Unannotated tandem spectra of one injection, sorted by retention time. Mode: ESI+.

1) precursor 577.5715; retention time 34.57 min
95.0866/86
95.9670/38
97.1020/67
99.9510/39
103.9373/56
109.1026/100
130.0567/42
150.9645/53
199.0341/41
270.9463/47
296.9229/55
456.5576/50
525.4985/51
550.5667/43

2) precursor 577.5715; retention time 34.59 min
265.2735/23
294.3599/10
296.2705/38
296.9979/15
435.7878/20
437.4889/19
463.0419/11
489.3832/11
505.3220/23
542.6217/13
559.5235/100
560.5240/89
561.6107/13
566.6862/14

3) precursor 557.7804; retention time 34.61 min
278.2770/10
471.2262/5
485.3872/6
497.5403/6
501.3215/8
505.4083/13
512.3685/7
521.4924/11
522.4823/42
523.4168/20
539.3898/17
540.5346/100
541.4774/28
548.9999/10

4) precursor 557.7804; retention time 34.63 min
278.1497/5
371.3412/4
411.3432/5
414.4013/6
501.2792/5
502.1490/7
505.6112/7
521.4357/14
522.4034/28
523.5262/16
539.4495/19
540.4865/100
541.5325/19
549.1631/19

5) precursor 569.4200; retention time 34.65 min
250.9559/3
288.2290/100
425.0050/3
428.7177/6
457.3260/8
458.2056/9
459.2118/14
497.3176/22
511.4870/4
513.2422/23
551.3664/26
552.5050/13

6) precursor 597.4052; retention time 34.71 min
219.1172/100
339.2688/5
367.3119/17
455.1635/18
524.3417/5
579.7434/10
580.3968/13

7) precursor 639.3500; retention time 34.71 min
387.1948/3
394.0938/3
433.1573/5
526.1863/7
527.1895/16
582.2497/20
583.2529/100

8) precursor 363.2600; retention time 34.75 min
99.1116/27
149.0352/26
195.1360/4
247.1018/100
265.1882/10
327.3782/3
335.4077/4
345.3598/36
346.2833/4

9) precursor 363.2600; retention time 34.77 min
99.0338/35
149.0032/33
174.8798/3
195.0987/6
247.0674/100
265.1362/12
293.2173/3
345.2670/50
346.3616/4

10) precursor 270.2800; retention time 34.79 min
88.0616/6
158.1043/100
170.0765/3
186.1167/4
192.1806/4
215.0855/3
224.1790/3
252.1838/15
253.1871/29

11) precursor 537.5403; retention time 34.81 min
149.0455/28
167.0574/16
211.0205/34
256.2658/88
271.1509/11
281.0534/19
281.2972/19
282.0528/18
282.2810/100
299.0647/46
299.3080/46
300.0641/47
310.3131/11
416.0410/38

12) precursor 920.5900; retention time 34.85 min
309.1743/4
313.3080/5
353.2374/5
357.3322/7
441.2381/3
636.6674/3
637.3381/36
638.3622/88
639.4528/100
679.4678/4
885.7179/5
902.7898/7
903.7023/97
904.3289/3

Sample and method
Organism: Mus musculus
MS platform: LTQ Orbitrap Velos
Preparation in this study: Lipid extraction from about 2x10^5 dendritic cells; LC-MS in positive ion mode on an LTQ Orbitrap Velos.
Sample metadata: method: lipidomics, positive mode, LTQ Orbitrap Velos; time: 0 h; treatment: untreated; material: dendritic cells
Project: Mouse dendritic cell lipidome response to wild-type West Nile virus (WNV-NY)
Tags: omics, proteomics, West Nile virus
Repository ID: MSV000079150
